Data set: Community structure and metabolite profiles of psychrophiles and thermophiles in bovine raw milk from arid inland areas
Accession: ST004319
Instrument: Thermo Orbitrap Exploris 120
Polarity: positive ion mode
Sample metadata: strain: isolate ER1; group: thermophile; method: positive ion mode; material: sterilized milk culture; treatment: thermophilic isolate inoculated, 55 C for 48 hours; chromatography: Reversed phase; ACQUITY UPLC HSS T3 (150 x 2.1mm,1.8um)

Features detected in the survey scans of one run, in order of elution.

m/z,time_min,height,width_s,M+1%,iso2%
734.568,6.13,4.8e4,4,-,-
312.363,6.13,1.8e5,3,-,-
327.008,6.13,1.2e5,4,-,-
409.249,6.13,1.1e5,11,-,-
294.243,6.13,9.3e4,2,-,-
603.534,6.13,7.6e4,16,-,-
719.538,6.13,6.7e4,2,-,-
600.468,6.13,5.6e4,6,-,-
811.668,6.13,5.6e4,3,-,-
283.227,6.13,5.2e4,6,-,-
310.311,6.13,5.0e4,4,-,-
328.321,6.13,3.9e4,2,-,-
112.520,6.14,1.4e5,3,-,-
324.251,6.14,8.3e4,2,-,-
145.049,6.14,5.8e4,5,-,-
145.986,6.14,5.7e4,18,-,-
540.448,6.14,5.5e4,1,-,-
226.952,6.14,5.0e4,3,-,-
331.181,6.14,7.5e4,2,-,-
323.220,6.14,5.7e4,4,-,-
202.180,6.14,5.6e4,2,-,-
256.227,6.14,5.2e4,4,-,-
114.055,6.14,3.7e4,2,-,-
872.489,6.15,8.0e4,7,-,-
875.703,6.15,7.8e4,13,-,-
329.005,6.15,7.8e4,8,-,-
325.216,6.15,7.4e4,1,-,-
509.236,6.15,7.2e4,3,-,-
687.202,6.15,6.9e4,4,-,-
235.169,6.15,6.4e4,9,-,-
685.653,6.15,5.8e4,9,-,-
292.225,6.15,4.9e4,2,-,-
199.169,6.15,2.0e5,3,-,-
277.180,6.15,9.3e4,5,-,-
714.506,6.15,6.9e4,11,-,-
556.442,6.15,6.7e4,6,-,-
423.360,6.15,6.6e4,3,-,-
731.606,6.15,6.4e4,12,-,-
902.483,6.15,6.4e4,2,-,-
337.274,6.15,5.7e4,5,-,-
